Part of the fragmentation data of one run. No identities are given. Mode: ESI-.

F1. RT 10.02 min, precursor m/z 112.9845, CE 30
[50.349] 610; [54.470] 581; [62.555] 682; [79.956] 999

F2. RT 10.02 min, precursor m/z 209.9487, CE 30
[61.987] 999; [209.949] 651

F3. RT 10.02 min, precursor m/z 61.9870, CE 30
[61.987] 999

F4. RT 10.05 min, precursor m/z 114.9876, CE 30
[86.993] 90; [102.988] 999

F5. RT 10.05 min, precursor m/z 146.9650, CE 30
[61.987] 999

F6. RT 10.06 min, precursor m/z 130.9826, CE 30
[50.805] 778; [82.434] 895; [97.804] 898; [116.357] 999; [118.965] 879

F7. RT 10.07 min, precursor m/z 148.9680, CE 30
[54.152] 24; [61.987] 999; [88.698] 21; [113.851] 29; [120.954] 37

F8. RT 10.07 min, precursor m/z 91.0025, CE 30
[58.087] 911; [63.199] 999; [71.017] 873

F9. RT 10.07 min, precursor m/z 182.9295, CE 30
[61.987] 999; [182.930] 839

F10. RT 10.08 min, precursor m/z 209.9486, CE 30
[61.987] 999; [209.949] 798

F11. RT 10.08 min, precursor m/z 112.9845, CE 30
[79.956] 999; [85.028] 609

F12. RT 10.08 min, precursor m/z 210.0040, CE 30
[61.987] 999

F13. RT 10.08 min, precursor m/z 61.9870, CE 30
[61.987] 999

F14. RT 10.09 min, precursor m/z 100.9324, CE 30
[59.013] 460; [73.028] 461; [100.932] 999

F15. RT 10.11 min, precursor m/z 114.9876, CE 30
[86.993] 87; [102.988] 999

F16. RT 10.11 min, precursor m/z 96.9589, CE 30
[78.958] 85; [79.956] 56; [96.959] 999

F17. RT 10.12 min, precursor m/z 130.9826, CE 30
[90.970] 21; [118.965] 999

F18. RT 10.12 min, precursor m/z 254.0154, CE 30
[53.400] 335; [61.987] 842; [78.698] 413; [216.958] 704; [216.981] 999

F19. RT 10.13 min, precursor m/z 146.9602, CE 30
[90.970] 129; [102.948] 37; [118.965] 999; [146.961] 81

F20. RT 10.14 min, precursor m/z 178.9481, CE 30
[122.958] 151; [150.953] 999; [178.948] 95

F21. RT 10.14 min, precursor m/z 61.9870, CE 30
[61.987] 999

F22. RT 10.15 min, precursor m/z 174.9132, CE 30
[118.965] 154; [146.960] 999

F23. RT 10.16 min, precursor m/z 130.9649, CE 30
[90.970] 55; [118.965] 999

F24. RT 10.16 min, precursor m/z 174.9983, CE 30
[118.965] 152; [146.960] 999

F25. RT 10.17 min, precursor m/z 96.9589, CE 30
[78.958] 6; [79.956] 53; [96.959] 999

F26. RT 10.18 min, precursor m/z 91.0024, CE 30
[55.582] 999; [69.154] 915

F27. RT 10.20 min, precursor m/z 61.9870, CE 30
[61.987] 999

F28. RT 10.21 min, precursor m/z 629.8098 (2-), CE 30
[146.960] 175; [174.955] 941; [304.914] 999; [305.918] 26; [434.872] 334; [564.831] 198; [694.789] 134; [824.747] 85; [954.704] 23

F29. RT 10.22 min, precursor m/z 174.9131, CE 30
[118.965] 151; [146.960] 999

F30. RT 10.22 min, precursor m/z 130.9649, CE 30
[90.970] 53; [118.965] 999

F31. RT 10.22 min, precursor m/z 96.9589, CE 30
[78.958] 55; [79.956] 51; [96.959] 999

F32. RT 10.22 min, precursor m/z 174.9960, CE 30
[118.965] 163; [146.960] 999

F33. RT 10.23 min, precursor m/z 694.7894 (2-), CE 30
[146.960] 80; [174.955] 635; [304.914] 999; [434.872] 450; [564.831] 275; [694.789] 66; [824.746] 34

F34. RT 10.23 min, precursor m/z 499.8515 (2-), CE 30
[146.960] 203; [174.955] 999; [175.959] 24; [213.650] 59; [304.914] 831; [305.918] 32; [434.872] 228; [564.831] 73

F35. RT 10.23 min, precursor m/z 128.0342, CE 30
[53.861] 26; [56.534] 29; [63.789] 26; [105.065] 28; [106.039] 28; [128.034] 999

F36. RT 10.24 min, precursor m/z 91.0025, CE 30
[51.036] 999; [53.538] 743; [65.197] 846; [74.743] 762

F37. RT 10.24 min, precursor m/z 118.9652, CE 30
[50.348] 159; [51.205] 180; [61.423] 180; [71.256] 225; [90.970] 999; [109.974] 178

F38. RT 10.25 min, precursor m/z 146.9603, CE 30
[82.933] 36; [90.970] 77; [102.948] 46; [118.965] 999; [146.960] 46

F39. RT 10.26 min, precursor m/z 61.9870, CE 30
[61.987] 999

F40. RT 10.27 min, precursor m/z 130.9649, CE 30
[90.970] 52; [118.965] 999

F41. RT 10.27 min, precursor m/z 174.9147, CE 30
[118.965] 149; [146.960] 999

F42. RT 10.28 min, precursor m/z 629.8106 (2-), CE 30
[146.960] 188; [174.955] 838; [304.914] 999; [434.873] 301; [564.831] 177; [694.790] 121; [824.750] 93

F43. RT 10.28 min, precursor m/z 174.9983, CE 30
[118.965] 155; [146.960] 999

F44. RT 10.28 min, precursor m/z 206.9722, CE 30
[118.992] 358; [162.982] 999; [206.972] 308

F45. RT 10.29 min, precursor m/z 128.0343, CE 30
[93.157] 19; [108.096] 20; [109.178] 17; [125.927] 18; [128.034] 999

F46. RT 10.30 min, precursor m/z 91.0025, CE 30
[68.903] 999; [71.104] 841

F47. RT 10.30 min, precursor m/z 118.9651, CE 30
[63.137] 484; [84.502] 417; [86.051] 399; [90.970] 999

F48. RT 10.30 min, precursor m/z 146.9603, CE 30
[61.987] 389; [65.972] 63; [90.970] 75; [118.965] 999

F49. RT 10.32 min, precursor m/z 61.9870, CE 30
[61.987] 999

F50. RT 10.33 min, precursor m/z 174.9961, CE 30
[118.965] 151; [146.960] 999

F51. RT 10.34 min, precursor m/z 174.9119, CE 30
[118.965] 138; [146.960] 999

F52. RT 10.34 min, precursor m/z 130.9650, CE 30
[90.970] 48; [118.965] 999

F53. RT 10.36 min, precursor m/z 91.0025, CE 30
[54.634] 728; [54.907] 999; [58.655] 731; [81.874] 809

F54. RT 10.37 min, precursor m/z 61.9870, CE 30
[61.987] 999

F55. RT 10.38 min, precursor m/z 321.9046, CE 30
[61.987] 527; [163.951] 133; [191.946] 999; [321.903] 25

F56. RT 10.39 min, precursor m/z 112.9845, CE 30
[58.731] 999; [62.548] 890; [96.113] 849; [99.445] 897; [107.461] 899

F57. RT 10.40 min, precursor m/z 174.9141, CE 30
[118.965] 154; [146.960] 999

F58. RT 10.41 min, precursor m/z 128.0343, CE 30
[125.607] 19; [128.034] 999

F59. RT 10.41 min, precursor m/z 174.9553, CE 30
[118.965] 158; [146.960] 999; [174.956] 95

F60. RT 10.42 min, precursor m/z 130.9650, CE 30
[90.970] 45; [118.965] 999

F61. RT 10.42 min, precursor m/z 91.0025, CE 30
[73.244] 999

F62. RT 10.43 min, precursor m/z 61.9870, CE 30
[61.987] 999

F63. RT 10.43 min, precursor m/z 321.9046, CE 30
[61.987] 512; [163.951] 143; [191.946] 999; [321.905] 24

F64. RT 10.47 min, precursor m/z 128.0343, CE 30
[50.218] 23; [51.214] 23; [65.583] 26; [65.774] 25; [93.434] 23; [101.963] 22; [128.034] 999

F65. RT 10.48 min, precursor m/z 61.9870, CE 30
[61.987] 999

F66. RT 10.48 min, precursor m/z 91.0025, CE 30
[80.639] 999; [85.276] 991

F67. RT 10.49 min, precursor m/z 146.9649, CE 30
[61.987] 999

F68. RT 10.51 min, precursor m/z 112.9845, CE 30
[58.075] 846; [60.245] 852; [69.181] 893; [82.533] 899; [100.131] 999; [107.028] 893

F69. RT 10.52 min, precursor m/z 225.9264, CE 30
[61.987] 999; [225.927] 677

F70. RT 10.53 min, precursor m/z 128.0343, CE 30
[50.811] 21; [55.601] 21; [58.112] 22; [95.053] 23; [107.810] 22; [111.498] 20; [128.034] 999

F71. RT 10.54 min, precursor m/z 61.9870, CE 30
[61.987] 999

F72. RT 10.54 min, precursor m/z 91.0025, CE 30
[78.061] 889; [81.146] 968; [87.225] 999

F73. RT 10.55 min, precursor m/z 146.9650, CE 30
[61.987] 999

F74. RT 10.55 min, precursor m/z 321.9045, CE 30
[61.987] 549; [163.951] 138; [174.955] 25; [191.946] 999; [321.905] 26

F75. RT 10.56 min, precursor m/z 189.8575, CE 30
[61.987] 150; [101.951] 25; [143.864] 999; [161.875] 493; [189.857] 143

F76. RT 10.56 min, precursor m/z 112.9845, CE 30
[56.652] 939; [58.220] 939; [67.511] 999; [82.490] 838; [84.091] 927; [84.396] 836; [105.454] 959; [107.231] 936

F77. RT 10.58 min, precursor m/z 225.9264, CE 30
[61.987] 999; [225.926] 551

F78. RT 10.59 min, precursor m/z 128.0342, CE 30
[68.979] 18; [82.028] 21; [128.034] 999

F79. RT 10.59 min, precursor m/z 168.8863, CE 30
[61.987] 89; [122.893] 999

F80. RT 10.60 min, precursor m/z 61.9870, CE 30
[61.987] 999

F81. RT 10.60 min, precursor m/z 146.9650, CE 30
[61.987] 999

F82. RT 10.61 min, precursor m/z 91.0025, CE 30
[62.599] 999; [66.311] 841; [88.472] 892

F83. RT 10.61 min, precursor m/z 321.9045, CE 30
[61.987] 529; [163.951] 152; [174.955] 21; [191.946] 999; [321.904] 26

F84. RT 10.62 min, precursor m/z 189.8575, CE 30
[61.987] 151; [143.864] 999; [161.875] 467; [189.858] 142

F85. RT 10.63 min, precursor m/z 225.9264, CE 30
[61.987] 999; [225.927] 594

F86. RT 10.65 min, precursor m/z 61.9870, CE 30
[61.987] 999

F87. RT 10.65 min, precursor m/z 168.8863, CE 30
[61.987] 83; [122.893] 999

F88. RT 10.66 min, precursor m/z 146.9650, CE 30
[61.987] 999

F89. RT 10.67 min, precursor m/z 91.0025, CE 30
[54.007] 853; [79.105] 813; [87.005] 999

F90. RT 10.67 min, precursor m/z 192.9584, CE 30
[61.987] 999; [148.968] 47; [164.963] 879; [192.958] 151

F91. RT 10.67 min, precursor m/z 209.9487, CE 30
[61.987] 999; [209.949] 753

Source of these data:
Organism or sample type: Arabidopsis thaliana
Mass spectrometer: Thermo Q Exactive HF hybrid Orbitrap
Sample: method: HILIC amide, negative mode; material: plant tissue
Project: Arabidopsis Nit1 knockout metabolomics
Accession: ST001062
